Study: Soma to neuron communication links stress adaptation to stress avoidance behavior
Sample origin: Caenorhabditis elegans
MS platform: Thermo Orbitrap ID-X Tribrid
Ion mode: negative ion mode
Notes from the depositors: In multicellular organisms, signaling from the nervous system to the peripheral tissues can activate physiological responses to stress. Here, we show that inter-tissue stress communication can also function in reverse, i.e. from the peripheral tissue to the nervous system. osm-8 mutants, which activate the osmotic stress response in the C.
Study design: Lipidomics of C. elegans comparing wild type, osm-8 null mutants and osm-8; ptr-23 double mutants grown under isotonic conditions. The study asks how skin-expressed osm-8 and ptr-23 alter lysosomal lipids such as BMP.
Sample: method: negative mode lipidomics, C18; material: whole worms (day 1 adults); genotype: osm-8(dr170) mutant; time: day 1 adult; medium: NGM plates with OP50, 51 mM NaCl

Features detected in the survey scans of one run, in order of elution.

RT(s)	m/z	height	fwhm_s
291	461.2025	1.1e5	94
291	309.1706	1.0e5	15
291	301.0927	9.7e4	11
291	495.2251	9.7e4	9
291	296.2673	9.5e4	15
291	385.2590	9.4e4	15
291	419.2644	9.2e4	17
291	383.2068	9.1e4	12
291	501.2698	9.0e4	15
291	501.3061	8.9e4	9
291	515.2858	8.8e4	15
291	385.1500	8.7e4	15
291	481.2286	8.7e4	17
291	485.2388	8.0e4	18
291	531.3169	7.5e4	18
291	383.1707	7.4e4	17
291	457.3167	7.1e4	14
291	413.2540	7.0e4	55
291	828.5018	6.8e4	15
291	812.5068	6.7e4	20
291	445.2804	6.6e4	9
291	420.2318	6.4e4	12
291	393.1761	6.2e4	23
291	467.4102	6.0e4	30
291	535.3119	5.6e4	53
291	327.1082	5.4e4	32
292	431.1113	2.2e5	6
292	343.1758	2.2e5	17
292	432.1923	2.2e5	8
292	435.2231	2.1e5	15
292	427.1139	2.0e5	6
292	453.3945	2.0e5	33
292	413.2215	2.0e5	8
292	395.1918	1.8e5	8
292	415.1970	1.8e5	30
292	401.1813	1.8e5	53
292	507.2806	1.7e5	12
292	484.2130	1.7e5	8
292	359.2071	1.7e5	17
292	373.1499	1.6e5	12
292	269.1030	1.6e5	15
292	288.9939	1.6e5	15
292	405.2125	1.5e5	12
292	432.1131	1.5e5	6
292	271.0822	1.5e5	11
292	261.1340	1.4e5	11
292	429.1120	1.4e5	6
292	355.1578	1.4e5	8
292	535.2755	1.3e5	17
292	451.2179	1.2e5	12
292	257.0663	1.2e5	8
292	327.2176	1.2e5	12
292	615.4579	1.1e5	6
292	374.1897	1.1e5	12
292	551.3073	1.1e5	15
292	475.2180	1.1e5	14
292	329.1966	1.1e5	11
292	285.0979	1.1e5	15
292	310.2021	1.1e5	8
292	315.1084	1.0e5	15
292	508.2808	1.0e5	8
292	318.1637	1.0e5	14
292	418.2160	1.0e5	11
292	413.1812	1.0e5	18
292	453.2336	9.9e4	12
292	387.2383	9.3e4	11
292	466.1924	8.9e4	15
292	305.0229	8.8e4	11
292	507.2442	8.5e4	14
292	452.1768	8.3e4	15
292	437.3996	8.3e4	29
292	359.1341	8.2e4	11
292	471.2232	8.2e4	15
292	389.1449	8.0e4	20
292	311.1135	7.5e4	30
292	455.3372	7.3e4	18
292	431.2646	7.1e4	17
292	353.1964	7.1e4	15
292	547.3121	7.0e4	23
292	425.2174	6.7e4	15
292	375.2383	6.6e4	29
292	425.2904	6.3e4	14
294	577.2323	2.1e5	11
294	315.1811	1.9e5	12
294	445.2073	1.8e5	8
294	317.1240	1.7e5	73
294	303.1811	1.7e5	23
294	501.2416	1.6e5	8
294	493.2653	1.6e5	9
294	491.3582	1.5e5	8
294	443.1917	1.5e5	9
294	493.4257	1.4e5	17
294	449.2387	1.3e5	14
294	443.2283	1.3e5	14
294	533.2963	1.2e5	15
294	325.1654	1.2e5	17
294	371.2432	1.1e5	14
294	505.2647	1.1e5	14
294	261.0978	1.1e5	11
294	355.1758	1.1e5	29
294	890.5747	9.3e4	14
294	256.1997	9.2e4	15
294	272.1221	9.1e4	11
294	334.1588	7.6e4	15
294	313.2019	7.1e4	103
294	441.2854	6.9e4	23
294	844.5329	6.4e4	47
294	289.9924	6.2e4	15
294	573.2915	6.2e4	20
294	529.2650	5.9e4	30
294	281.1755	5.8e4	18
297	846.5490	6.3e4	23
297	513.3429	3.7e4	8
299	288.2923	1.5e5	8
299	311.2590	6.5e4	75
299	409.3683	5.3e4	15
299	448.2267	4.4e4	14
299	432.2316	4.3e4	75
299	367.3212	3.4e4	12
300	281.2588	2.0e5	6
300	445.2543	1.1e5	8
300	874.5792	7.2e4	11
300	258.0229	3.5e4	35
302	478.3300	8.0e4	6
303	509.1700	7.3e4	9
303	495.4050	3.5e4	29
305	381.2066	7.7e4	17
305	551.4676	5.4e4	53
305	788.5074	5.1e4	9
305	288.1167	3.3e4	30
306	873.5680	8.4e4	9
306	928.5905	4.6e4	17
306	255.2414	4.3e4	17
308	480.3455	1.3e5	5
308	367.0886	4.9e4	15
308	298.2831	4.3e4	41
309	882.5487	4.8e4	20
309	433.1712	3.3e4	9
311	834.5490	3.7e4	6
312	697.3593	9.3e4	9
312	787.4546	4.0e4	6
312	772.5121	3.6e4	27
312	478.2375	3.3e4	30
314	383.3526	1.8e5	8
314	519.2448	8.0e4	21
314	260.1582	3.2e4	40
315	501.2335	6.7e4	26
315	926.5746	3.5e4	18
317	297.2797	1.8e5	67
317	450.1976	4.3e4	21
317	323.1498	3.7e4	30
318	872.5647	1.4e5	11
318	351.2513	1.0e5	8
318	924.5598	5.9e4	8
318	270.2154	4.0e4	43
318	277.2171	3.5e4	24
320	770.4966	7.1e4	9
320	361.2956	5.4e4	40
320	643.1552	4.0e4	15
320	343.2850	4.0e4	26
320	416.2002	3.2e4	20
321	403.3060	8.3e4	8
321	427.2697	4.0e4	35
321	397.2955	3.8e4	49
321	267.1600	3.5e4	27
321	392.1557	3.5e4	27
321	455.3373	3.4e4	35
323	613.5410	9.2e4	6
323	479.3370	6.8e4	9
323	551.2707	4.1e4	32
323	515.3585	3.9e4	23
323	253.1807	3.6e4	46
323	383.3161	3.5e4	38
323	529.3013	3.3e4	38
324	295.1186	5.4e4	47
324	531.2442	4.7e4	75
324	404.2003	4.6e4	76
324	387.0257	4.3e4	72
324	445.2802	3.5e4	69
324	589.3223	3.2e4	18
326	443.3010	3.7e4	23
326	339.2536	3.4e4	56
328	744.4818	7.0e4	12
328	888.5947	4.9e4	27
329	443.3373	4.0e4	8
329	878.5535	4.0e4	14
329	760.5120	3.6e4	27
329	416.2367	3.5e4	35
331	896.5639	5.7e4	21
331	904.5908	5.1e4	24
331	559.2756	4.3e4	20
331	539.2704	3.9e4	38
331	581.4781	3.9e4	11
331	359.2435	3.5e4	40
331	535.2388	3.4e4	15
332	413.3269	1.2e5	11
332	292.1917	4.1e4	64
332	255.0484	3.2e4	17
334	860.5645	1.8e5	15
334	377.2690	7.7e4	8
